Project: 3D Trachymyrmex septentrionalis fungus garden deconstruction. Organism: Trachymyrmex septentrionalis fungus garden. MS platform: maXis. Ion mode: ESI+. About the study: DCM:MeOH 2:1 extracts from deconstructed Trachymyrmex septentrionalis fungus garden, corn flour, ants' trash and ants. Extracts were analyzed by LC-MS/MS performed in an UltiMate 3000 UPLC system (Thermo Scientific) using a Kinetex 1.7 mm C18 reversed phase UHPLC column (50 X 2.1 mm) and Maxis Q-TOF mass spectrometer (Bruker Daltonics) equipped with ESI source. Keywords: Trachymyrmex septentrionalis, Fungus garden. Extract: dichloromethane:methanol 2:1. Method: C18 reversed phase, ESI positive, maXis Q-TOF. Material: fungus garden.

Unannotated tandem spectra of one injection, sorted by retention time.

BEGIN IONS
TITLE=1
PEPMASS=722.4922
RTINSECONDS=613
685.4353 999
495.2649 506
551.3280 502
607.3915 352
663.4523 179
552.3348 159
608.3931 152
496.2692 146
439.2044 85
664.4539 73
END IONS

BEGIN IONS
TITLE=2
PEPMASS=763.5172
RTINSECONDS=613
102.1306 999
101.0727 853
551.3310 119
98.0744 114
103.1299 114
102.0751 81
102.1041 70
104.1232 50
97.0735 44
END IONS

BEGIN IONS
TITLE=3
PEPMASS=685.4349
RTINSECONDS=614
685.4348 999
END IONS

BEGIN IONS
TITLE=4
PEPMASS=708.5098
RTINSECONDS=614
495.2639 999
551.3255 841
607.3915 721
663.4553 387
552.3306 386
608.3894 291
496.2682 262
439.2037 166
664.4578 144
609.3874 70
END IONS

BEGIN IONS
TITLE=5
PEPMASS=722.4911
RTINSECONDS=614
685.4357 999
495.2647 646
551.3261 455
607.3913 398
663.4545 180
552.3302 170
496.2679 163
608.3934 126
439.2034 95
664.4532 72
END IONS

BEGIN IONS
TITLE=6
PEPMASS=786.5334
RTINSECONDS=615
124.0882 999
607.3875 211
495.2637 210
551.3256 207
125.0854 170
123.0918 131
663.4481 112
608.3914 84
552.3320 62
496.2685 56
END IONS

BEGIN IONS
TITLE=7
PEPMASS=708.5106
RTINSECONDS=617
551.3274 999
495.2647 859
607.3895 805
663.4532 489
552.3293 331
608.3936 321
496.2682 258
664.4553 223
439.2018 158
553.3363 72
END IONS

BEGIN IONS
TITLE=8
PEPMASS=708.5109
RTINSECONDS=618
495.2640 999
551.3268 980
607.3885 763
552.3303 373
663.4520 359
496.2674 331
608.3934 311
439.2031 227
664.4548 145
553.3344 78
END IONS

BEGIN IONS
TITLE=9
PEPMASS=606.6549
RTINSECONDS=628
606.6509 999
284.2938 94
604.6387 77
352.3874 59
323.3154 58
323.3404 56
312.2921 53
604.6876 52
310.3088 40
412.4198 38
END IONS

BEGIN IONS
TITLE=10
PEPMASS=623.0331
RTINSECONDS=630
623.0297 999
540.0028 884
620.7080 706
477.9869 368
475.9964 360
558.0133 248
413.9780 215
393.9706 199
457.9898 126
268.9877 121
END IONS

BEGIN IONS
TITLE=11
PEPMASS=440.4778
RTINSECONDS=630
282.3123 999
323.3341 320
352.3951 271
283.3228 258
352.3615 206
340.3576 140
384.4244 126
286.3073 90
324.3295 76
334.3415 73
END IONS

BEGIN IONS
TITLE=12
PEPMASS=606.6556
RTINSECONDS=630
606.6544 999
284.2955 120
604.6693 70
328.3535 59
296.3313 53
323.3231 52
267.2694 48
352.3890 46
282.3128 40
341.3958 36
END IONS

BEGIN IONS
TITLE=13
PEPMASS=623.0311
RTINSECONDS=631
540.0064 999
623.0291 930
620.7050 749
477.9949 414
455.9870 366
475.9926 333
413.9739 263
393.9699 209
558.0168 197
415.9681 186
END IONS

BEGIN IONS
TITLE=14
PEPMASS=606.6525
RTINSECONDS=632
606.6562 999
282.3169 80
285.2999 64
284.2939 63
298.3123 59
328.3554 55
267.2678 53
323.3305 48
268.2690 47
352.3997 43
END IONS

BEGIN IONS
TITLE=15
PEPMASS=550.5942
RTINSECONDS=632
550.6019 999
356.3916 415
267.2669 320
296.3308 165
357.3999 107
284.3347 104
298.3087 103
338.3749 102
548.6268 71
270.3109 61
END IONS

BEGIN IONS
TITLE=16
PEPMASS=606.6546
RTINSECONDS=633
606.6539 999
267.2700 93
323.3281 81
352.3893 78
284.2934 61
329.2407 51
324.3302 49
604.6713 46
604.4984 45
282.3170 42
END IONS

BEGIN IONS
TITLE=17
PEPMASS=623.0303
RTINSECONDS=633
623.0283 999
620.7087 996
540.0052 926
558.0164 371
477.9899 369
475.9877 367
300.3254 333
415.9731 318
393.9660 254
331.9528 209
END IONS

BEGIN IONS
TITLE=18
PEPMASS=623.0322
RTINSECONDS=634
540.0029 999
623.0315 853
620.7067 738
477.9922 328
558.0284 228
393.9676 214
455.9917 192
475.9907 176
300.3261 167
620.6327 140
END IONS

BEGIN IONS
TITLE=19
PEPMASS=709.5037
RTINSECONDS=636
641.5120 999
642.5111 292
551.3342 250
607.3908 165
643.5101 150
663.4507 127
495.2711 119
552.3301 97
664.4545 89
608.4003 69
END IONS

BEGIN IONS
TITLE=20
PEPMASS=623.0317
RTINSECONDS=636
620.7063 999
540.0079 974
623.0330 924
455.9898 385
393.9717 363
477.9872 359
558.0113 261
475.9955 244
331.9547 227
351.9658 224
END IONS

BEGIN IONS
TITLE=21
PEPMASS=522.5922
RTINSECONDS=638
520.5802 999
352.3598 899
354.3723 878
328.3547 821
239.2364 774
270.2742 732
519.4727 575
268.3051 549
300.3273 544
256.3012 528
END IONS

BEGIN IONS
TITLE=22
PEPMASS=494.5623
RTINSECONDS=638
494.5646 999
318.7966 125
319.7997 106
282.3141 90
492.5445 85
300.3167 81
316.7910 80
338.3766 80
240.2651 78
135.1230 66
END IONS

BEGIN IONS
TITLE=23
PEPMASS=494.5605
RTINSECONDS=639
494.5655 999
338.3838 200
114.1291 93
270.2776 82
328.2856 81
209.0823 79
284.3287 75
240.2752 65
308.8141 62
300.3239 61
END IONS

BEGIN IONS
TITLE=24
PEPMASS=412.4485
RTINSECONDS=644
356.3890 999
410.4327 535
357.3912 254
338.3777 151
284.3284 123
300.3218 58
412.4453 47
END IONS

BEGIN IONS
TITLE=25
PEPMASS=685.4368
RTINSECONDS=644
685.4360 999
505.3312 69
173.0586 58
323.1350 49
239.0669 48
337.2384 44
621.5986 44
505.2892 42
END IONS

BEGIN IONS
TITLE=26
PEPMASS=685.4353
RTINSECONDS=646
685.4365 999
505.3423 112
323.1349 81
619.5275 72
369.1638 69
142.9412 68
359.0368 68
576.8995 62
683.3640 60
284.1526 57
END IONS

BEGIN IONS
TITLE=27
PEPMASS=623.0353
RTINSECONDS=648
623.0331 999
620.7087 567
540.0090 361
558.0197 145
300.3229 135
477.9957 133
393.9666 85
620.6434 81
455.9783 68
476.0002 65
END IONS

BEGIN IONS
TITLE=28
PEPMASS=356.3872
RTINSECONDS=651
354.4078 999
310.3442 183
356.3851 128
END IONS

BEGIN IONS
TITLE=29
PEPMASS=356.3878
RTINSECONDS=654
354.4071 999
310.3445 483
356.3928 95
311.3491 58
156.1743 53
268.3018 47
128.1415 40
END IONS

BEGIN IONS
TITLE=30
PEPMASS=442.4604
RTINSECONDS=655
356.3896 999
338.3777 932
340.3925 721
300.3250 502
424.4495 451
339.3806 292
328.3573 236
442.4646 206
341.3992 202
282.3225 172
END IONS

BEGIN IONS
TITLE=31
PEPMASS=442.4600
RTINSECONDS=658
338.3766 999
340.3910 731
356.3871 719
282.3130 324
424.4456 304
339.3825 182
357.3963 172
341.3946 165
283.3160 133
328.3514 127
END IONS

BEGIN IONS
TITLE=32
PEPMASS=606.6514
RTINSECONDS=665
606.6529 999
296.3254 109
323.3232 96
604.6241 88
340.3913 86
284.2985 71
352.3901 71
352.3683 69
100.1152 67
299.3439 59
END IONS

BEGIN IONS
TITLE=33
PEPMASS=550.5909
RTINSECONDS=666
356.3858 999
267.2716 213
296.3346 195
300.3297 178
159.1187 136
548.6032 118
357.3904 106
298.3231 85
284.3403 77
272.2900 72
END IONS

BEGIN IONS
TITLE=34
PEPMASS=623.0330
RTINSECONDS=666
540.0020 999
620.7034 869
623.0387 670
477.9863 540
300.3247 314
475.9969 292
455.9889 277
558.0161 267
289.9438 253
413.9736 247
END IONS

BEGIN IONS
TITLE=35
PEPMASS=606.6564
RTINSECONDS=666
606.6547 999
267.2721 111
323.3279 89
292.3020 56
284.2913 55
268.2731 52
319.1567 50
565.4391 48
285.3063 43
349.2805 42
END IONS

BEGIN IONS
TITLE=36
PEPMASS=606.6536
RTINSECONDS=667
606.6537 999
323.3278 158
324.3378 96
565.4306 79
352.3980 73
267.2682 71
604.6506 71
329.3524 65
352.3516 54
567.3942 53
END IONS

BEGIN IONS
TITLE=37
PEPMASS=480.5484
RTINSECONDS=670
480.5479 999
352.3571 127
478.5291 88
357.3902 86
356.3886 78
228.2660 61
300.3243 56
170.1963 56
212.2358 48
267.2690 44
END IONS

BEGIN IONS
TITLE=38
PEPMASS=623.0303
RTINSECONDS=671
540.0079 999
623.0296 558
620.7107 487
300.3242 230
477.9807 206
475.9916 198
558.0192 194
331.9476 163
620.6119 157
393.9602 148
END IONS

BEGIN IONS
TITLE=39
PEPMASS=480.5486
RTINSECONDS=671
480.5464 999
352.3530 126
356.3893 103
284.3284 68
300.3251 52
478.5388 41
200.2407 36
156.1777 35
353.3677 35
357.3907 34
END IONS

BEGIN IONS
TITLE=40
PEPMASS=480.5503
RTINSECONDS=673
480.5465 999
356.3835 149
352.3540 75
354.3709 71
357.3833 61
478.4992 48
438.4985 44
282.3112 43
284.3290 40
111.0790 40
END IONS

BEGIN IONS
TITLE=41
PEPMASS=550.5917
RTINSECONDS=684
550.5889 999
356.3884 410
267.2692 169
357.3904 129
284.3266 78
296.3340 73
265.1039 70
323.3392 62
548.5881 61
298.3117 59
END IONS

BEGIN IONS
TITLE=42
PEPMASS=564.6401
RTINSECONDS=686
564.6400 999
282.2780 456
310.3094 456
311.3099 94
281.2928 86
327.3349 77
283.2813 74
299.3037 71
309.3219 70
328.3436 22
END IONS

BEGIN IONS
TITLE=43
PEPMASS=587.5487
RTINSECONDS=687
587.5448 999
313.0123 7
472.4209 7
185.1734 6
223.0755 6
545.4448 6
END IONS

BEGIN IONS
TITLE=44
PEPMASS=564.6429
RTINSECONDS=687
564.6390 999
282.2767 438
310.3068 422
311.3102 101
299.3020 82
327.3334 74
283.2813 66
281.2910 58
309.3213 56
300.3040 23
END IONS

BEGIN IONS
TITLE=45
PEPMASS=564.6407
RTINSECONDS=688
564.6395 999
282.2773 377
310.3089 364
281.2932 82
299.3033 80
311.3123 77
283.2795 77
309.3256 43
327.3348 42
312.3640 20
END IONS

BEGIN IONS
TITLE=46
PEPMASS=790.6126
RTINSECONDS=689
722.6214 999
723.6220 467
420.2666 187
724.6290 135
421.2733 54
723.5430 43
END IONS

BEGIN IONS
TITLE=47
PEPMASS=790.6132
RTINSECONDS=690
722.6260 999
723.6319 463
420.2670 206
724.6319 91
421.2756 52
722.5243 48
END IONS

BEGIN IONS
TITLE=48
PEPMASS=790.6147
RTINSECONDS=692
722.6253 999
723.6296 491
420.2689 305
724.6385 154
421.2960 56
421.2640 45
362.2594 41
END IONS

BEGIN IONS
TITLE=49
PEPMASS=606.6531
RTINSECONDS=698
606.6575 999
604.6347 159
323.3253 136
328.3571 133
296.3311 106
284.2921 82
352.3919 82
352.3643 73
604.6763 62
296.3085 55
END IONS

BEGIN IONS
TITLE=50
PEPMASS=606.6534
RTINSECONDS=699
606.6557 999
352.4011 174
284.3278 138
328.3469 92
267.2690 90
585.4308 80
604.5623 73
202.2091 66
295.2014 62
296.3297 60
END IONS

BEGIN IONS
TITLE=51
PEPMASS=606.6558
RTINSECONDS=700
606.6513 999
323.3300 130
352.4046 76
270.3100 72
565.4941 67
300.2675 61
296.3328 58
328.3498 57
284.3069 55
193.1905 51
END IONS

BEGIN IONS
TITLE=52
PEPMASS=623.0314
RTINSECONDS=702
620.7072 999
540.0200 883
623.0381 649
558.0167 442
541.0090 295
415.9781 281
300.3253 271
457.9887 269
331.9555 266
475.9936 259
END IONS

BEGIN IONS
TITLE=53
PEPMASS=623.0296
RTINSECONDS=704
620.7046 999
623.0361 869
540.0096 506
477.9916 315
541.0131 242
393.9655 241
415.9715 238
282.3088 213
329.9563 189
558.0294 187
END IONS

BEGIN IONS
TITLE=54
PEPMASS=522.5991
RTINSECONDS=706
270.3112 999
239.2259 875
520.5792 713
312.3662 689
268.3071 681
296.3286 612
419.2380 550
492.5206 534
212.2389 519
END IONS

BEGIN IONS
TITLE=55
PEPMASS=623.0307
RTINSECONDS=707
620.7047 999
540.0060 887
623.0339 846
477.9854 208
415.9748 190
393.9649 180
558.0110 174
455.9774 164
475.9922 159
331.9657 156
END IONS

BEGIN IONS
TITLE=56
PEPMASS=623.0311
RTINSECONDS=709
623.0332 999
620.7093 908
540.0098 780
477.9853 635
393.9739 455
415.9768 413
558.0205 384
413.9780 270
475.9928 247
351.9589 236
END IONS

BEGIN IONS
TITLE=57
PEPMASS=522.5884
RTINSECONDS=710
296.3275 999
283.3152 544
282.3112 507
481.2897 422
270.3117 413
520.5908 389
507.5591 366
268.3055 356
177.9928 352
267.2673 342
END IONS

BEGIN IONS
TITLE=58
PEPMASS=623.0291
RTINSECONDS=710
623.0238 999
620.7001 683
540.0036 578
558.0091 511
455.9872 371
477.9900 332
413.9768 295
393.9660 276
475.9931 260
415.9727 229
END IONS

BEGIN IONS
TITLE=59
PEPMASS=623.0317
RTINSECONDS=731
540.0049 999
623.0334 927
477.9906 296
620.7032 249
393.9698 241
475.9920 239
558.0166 238
455.9887 163
415.9717 127
541.0067 123
END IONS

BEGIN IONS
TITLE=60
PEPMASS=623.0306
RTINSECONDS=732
623.0306 999
540.0030 838
477.9888 363
558.0158 300
393.9712 260
620.7028 236
475.9920 210
455.9856 176
413.9759 167
415.9691 156
END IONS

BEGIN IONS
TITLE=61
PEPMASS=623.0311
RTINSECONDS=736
623.0318 999
540.0045 972
477.9898 328
558.0161 303
393.9700 298
475.9971 229
455.9820 185
415.9759 177
331.9557 140
541.0110 115
END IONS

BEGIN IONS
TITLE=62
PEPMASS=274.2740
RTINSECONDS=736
274.2713 999
230.1393 147
106.0879 108
272.1407 89
173.0836 57
148.0741 54
150.1074 52
272.1936 51
97.0666 45
230.1783 44
END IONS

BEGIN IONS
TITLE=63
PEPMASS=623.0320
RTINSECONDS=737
540.0042 999
623.0301 864
558.0150 311
477.9886 299
475.9921 261
393.9688 215
455.9851 178
413.9747 134
541.0090 131
415.9754 130
END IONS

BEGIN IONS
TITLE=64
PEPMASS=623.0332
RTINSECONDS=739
540.0048 999
623.0336 841
477.9897 368
558.0146 359
393.9710 208
475.9924 165
455.9879 155
413.9778 153
415.9697 146
541.0044 121
END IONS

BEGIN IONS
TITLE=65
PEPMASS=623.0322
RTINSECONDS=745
623.0319 999
540.0053 993
477.9879 392
558.0186 329
393.9685 278
455.9872 247
475.9922 243
415.9710 155
413.9749 137
331.9533 115
END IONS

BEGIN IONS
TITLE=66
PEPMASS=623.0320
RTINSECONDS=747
540.0056 999
623.0316 951
477.9882 370
558.0165 370
393.9697 275
475.9929 187
455.9888 172
413.9756 171
415.9724 165
331.9538 136
END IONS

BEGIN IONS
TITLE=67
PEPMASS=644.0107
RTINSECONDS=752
644.0153 999
622.0294 118
250.9362 103
254.8910 99
266.9092 97
282.8899 92
248.9091 87
463.1329 78
230.8908 77
602.0217 75
END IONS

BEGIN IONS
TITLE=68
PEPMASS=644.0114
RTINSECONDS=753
644.0104 999
622.0462 115
224.9377 80
266.9039 76
521.2186 73
169.0037 67
620.2912 67
591.5007 66
355.2209 65
522.2051 63
END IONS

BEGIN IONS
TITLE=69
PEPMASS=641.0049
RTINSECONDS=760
602.0220 999
622.0303 174
640.9956 167
250.9434 160
540.0088 145
603.0238 115
254.9317 87
582.0011 83
516.7404 79
473.9138 76
END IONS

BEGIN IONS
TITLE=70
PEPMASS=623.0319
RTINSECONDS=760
540.0057 999
623.0319 914
477.9883 420
558.0160 361
475.9924 253
393.9695 234
455.9861 210
413.9747 166
415.9716 133
541.0098 123
END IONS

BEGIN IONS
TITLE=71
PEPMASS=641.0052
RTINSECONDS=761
602.0233 999
622.0297 238
604.0323 147
603.0131 133
250.9494 125
603.0499 109
498.1939 103
184.8543 102
484.8076 95
490.2376 91
END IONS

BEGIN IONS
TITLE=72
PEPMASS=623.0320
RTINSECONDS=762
540.0056 999
623.0319 958
477.9885 409
558.0164 329
475.9934 223
393.9706 212
455.9877 198
413.9766 144
331.9537 131
415.9724 122
END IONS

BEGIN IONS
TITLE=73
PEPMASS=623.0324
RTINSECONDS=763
540.0061 999
623.0314 896
477.9891 400
558.0163 354
393.9715 245
475.9934 242
455.9888 202
413.9771 147
331.9535 129
415.9712 128
END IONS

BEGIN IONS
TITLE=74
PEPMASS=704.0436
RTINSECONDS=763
644.0131 999
602.0229 290
622.0286 285
645.0129 180
337.1996 80
455.9881 76
582.0102 72
564.8439 68
520.6583 67
643.8927 66
END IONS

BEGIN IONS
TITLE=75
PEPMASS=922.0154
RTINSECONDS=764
922.0135 999
622.0424 210
623.0334 109
705.9803 106
724.0026 77
331.9627 75
725.0239 75
359.9750 67
782.3486 66
282.8834 65
END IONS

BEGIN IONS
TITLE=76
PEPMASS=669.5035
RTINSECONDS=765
622.0249 999
602.0240 375
623.0306 316
540.0081 189
603.0275 120
641.4991 120
582.0329 75
562.0067 74
376.6903 73
641.0319 73
END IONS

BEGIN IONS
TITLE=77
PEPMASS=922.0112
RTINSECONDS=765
922.0074 999
622.0309 157
621.9774 94
298.1928 72
266.9166 69
457.9219 69
445.9507 67
250.9393 65
264.9063 62
511.1304 62
END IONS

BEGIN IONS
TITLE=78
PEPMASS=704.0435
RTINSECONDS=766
644.0096 999
602.0217 379
622.0283 294
645.0132 111
643.9478 107
337.1972 94
603.0292 82
518.0112 72
685.9830 66
210.9234 64
END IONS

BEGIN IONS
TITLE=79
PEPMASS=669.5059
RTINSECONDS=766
622.0257 999
602.0214 589
623.0269 264
540.0050 177
582.0179 82
641.0052 64
184.9939 57
471.1173 54
564.3243 54
641.9951 52
END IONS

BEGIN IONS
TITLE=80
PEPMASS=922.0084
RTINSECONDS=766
922.0119 999
622.0261 373
644.0181 91
570.3510 79
500.7339 73
579.3456 72
305.1718 71
363.8753 67
178.9780 64
287.8934 62
END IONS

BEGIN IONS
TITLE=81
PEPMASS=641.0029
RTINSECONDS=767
602.0214 999
603.0231 223
582.0217 167
640.9977 131
622.0493 75
518.0087 68
562.0321 67
337.2045 67
540.0143 65
601.9632 60
END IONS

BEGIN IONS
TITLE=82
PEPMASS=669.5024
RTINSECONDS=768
622.0319 999
602.0217 376
603.0280 322
623.0252 165
540.0024 118
582.0053 111
640.9867 104
491.6672 103
250.9398 82
435.9709 65
END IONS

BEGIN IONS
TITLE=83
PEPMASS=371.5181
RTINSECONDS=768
331.9545 999
247.9482 774
355.9489 712
247.9340 698
157.0004 643
270.9695 570
228.9707 567
353.9587 553
311.9468 480
206.9718 404
END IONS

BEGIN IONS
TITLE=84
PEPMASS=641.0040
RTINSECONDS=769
602.0220 999
603.0324 170
540.0075 70
622.0211 60
538.0065 59
517.9967 51
562.0179 50
END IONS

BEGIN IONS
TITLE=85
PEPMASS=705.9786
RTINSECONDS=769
644.0130 999
602.0249 462
705.9862 319
622.0353 151
582.0056 99
291.9376 64
477.9919 62
498.7870 61
547.6914 59
645.0259 59
END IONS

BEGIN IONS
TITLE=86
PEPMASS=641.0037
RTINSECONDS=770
602.0253 999
603.0369 170
518.0007 122
540.0089 98
641.0040 95
393.9677 78
622.0237 74
318.0009 72
582.0208 56
562.0101 54
END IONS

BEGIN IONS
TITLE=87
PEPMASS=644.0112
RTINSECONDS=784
602.0250 999
644.0068 834
582.0109 237
603.0347 162
393.9645 143
290.0053 111
518.0039 102
639.9692 91
174.0037 88
394.9633 86
END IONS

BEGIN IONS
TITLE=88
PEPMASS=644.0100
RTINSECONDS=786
602.0181 999
644.0052 935
518.0010 172
582.0223 156
603.0217 123
639.9556 117
561.9859 107
393.9903 99
123.9983 85
637.9768 85
END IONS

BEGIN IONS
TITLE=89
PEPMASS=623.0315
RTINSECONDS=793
540.0052 999
623.0323 987
477.9895 412
558.0164 341
393.9703 253
475.9928 244
455.9870 202
415.9725 148
331.9529 147
413.9763 136
END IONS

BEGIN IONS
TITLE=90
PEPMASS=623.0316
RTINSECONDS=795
540.0052 999
623.0309 917
558.0165 349
477.9895 349
393.9704 233
475.9943 220
455.9854 183
413.9778 146
415.9712 118
331.9536 115
END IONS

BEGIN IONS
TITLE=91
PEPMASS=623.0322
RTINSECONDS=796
540.0068 999
623.0328 831
477.9900 402
558.0173 323
393.9706 251
475.9941 229
455.9877 176
413.9770 149
415.9727 133
541.0097 123
END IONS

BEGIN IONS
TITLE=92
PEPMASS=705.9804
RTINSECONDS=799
644.0157 999
705.9834 402
602.0273 195
645.0123 148
685.9889 100
622.0273 65
582.0240 54
685.9561 54
603.0330 53
562.0029 52
END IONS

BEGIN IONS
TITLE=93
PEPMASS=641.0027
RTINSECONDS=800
602.0251 999
603.0245 120
393.9850 100
455.9776 56
482.0652 52
637.9602 52
331.9629 46
389.0184 44
END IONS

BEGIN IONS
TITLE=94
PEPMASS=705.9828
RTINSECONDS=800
644.0152 999
602.0234 318
705.9788 138
582.0245 119
603.0158 71
102.9731 64
455.9727 54
149.0077 50
619.9858 50
579.1506 47
END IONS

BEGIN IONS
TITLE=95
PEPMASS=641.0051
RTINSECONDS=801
602.0255 999
603.0302 192
582.0126 114
518.0169 111
540.0012 52
604.0184 52
267.9510 50
601.9426 50
621.2186 48
204.9737 47
END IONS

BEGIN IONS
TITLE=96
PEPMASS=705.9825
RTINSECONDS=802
644.0140 999
705.9824 206
602.0375 203
603.0328 85
642.9767 54
644.9983 50
END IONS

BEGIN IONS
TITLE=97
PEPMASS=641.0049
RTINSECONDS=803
602.0245 999
641.0010 387
603.0252 254
540.0047 179
518.0082 161
393.9746 107
582.0186 106
622.0234 100
637.9746 98
359.2482 85
END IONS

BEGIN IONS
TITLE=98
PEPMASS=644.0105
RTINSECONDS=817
644.0085 999
602.0259 545
603.0199 195
582.0078 112
542.0245 94
538.0197 56
266.0030 51
639.9670 51
518.0069 47
597.9504 47
END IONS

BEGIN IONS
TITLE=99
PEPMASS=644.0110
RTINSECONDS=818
644.0102 999
602.0249 654
603.0239 258
637.9730 173
582.0043 113
639.9720 98
538.0142 80
641.0144 70
435.9810 67
524.6956 65
END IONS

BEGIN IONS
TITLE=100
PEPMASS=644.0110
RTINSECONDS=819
602.0237 999
644.0142 837
603.0334 146
582.0214 140
435.9772 123
522.0018 110
622.0203 83
619.9525 82
280.9736 79
183.9559 74
END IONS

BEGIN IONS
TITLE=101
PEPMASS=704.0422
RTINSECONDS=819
644.0151 999
602.0158 494
645.0110 75
581.9993 73
685.9670 65
564.0504 50
END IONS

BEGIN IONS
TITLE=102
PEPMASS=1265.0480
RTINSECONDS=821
644.0088 999
645.0198 130
622.0326 111
683.3152 62
559.7356 50
281.1442 49
643.9286 43
616.2083 42
END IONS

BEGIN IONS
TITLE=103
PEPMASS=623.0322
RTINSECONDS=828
540.0037 999
623.0297 951
477.9875 388
558.0148 353
475.9927 231
393.9696 215
455.9851 209
413.9755 154
415.9711 137
541.0051 129
END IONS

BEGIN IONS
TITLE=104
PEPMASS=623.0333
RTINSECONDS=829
540.0115 999
623.0370 981
477.9937 368
558.0240 326
393.9725 248
475.9969 241
455.9904 203
413.9781 146
415.9751 124
541.0137 119
END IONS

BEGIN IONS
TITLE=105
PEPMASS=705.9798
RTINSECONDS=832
644.0135 999
705.9868 387
602.0295 230
645.0414 161
582.0226 122
622.0334 94
581.9819 83
603.0471 66
643.9211 56
677.9943 54
END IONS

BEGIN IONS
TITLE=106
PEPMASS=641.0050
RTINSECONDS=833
602.0271 999
603.0281 243
540.0112 106
641.0074 106
455.9866 73
637.9822 62
582.0251 60
572.1446 43
END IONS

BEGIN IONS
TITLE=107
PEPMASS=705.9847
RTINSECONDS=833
644.0090 999
705.9835 514
602.0267 418
645.0114 257
622.0264 217
582.0167 97
678.0131 72
686.0181 69
703.9683 65
543.8743 63
END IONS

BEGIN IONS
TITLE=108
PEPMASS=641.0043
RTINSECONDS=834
602.0312 999
603.0333 306
582.0148 115
540.0074 112
518.0129 105
641.0125 99
519.9990 67
622.0175 58
417.9744 56
310.9326 54
END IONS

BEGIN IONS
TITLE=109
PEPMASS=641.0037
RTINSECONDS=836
602.0210 999
603.0316 192
582.0091 170
640.9985 93
638.9806 69
435.9796 66
540.0166 54
538.0090 52
630.9915 51
433.9802 50
END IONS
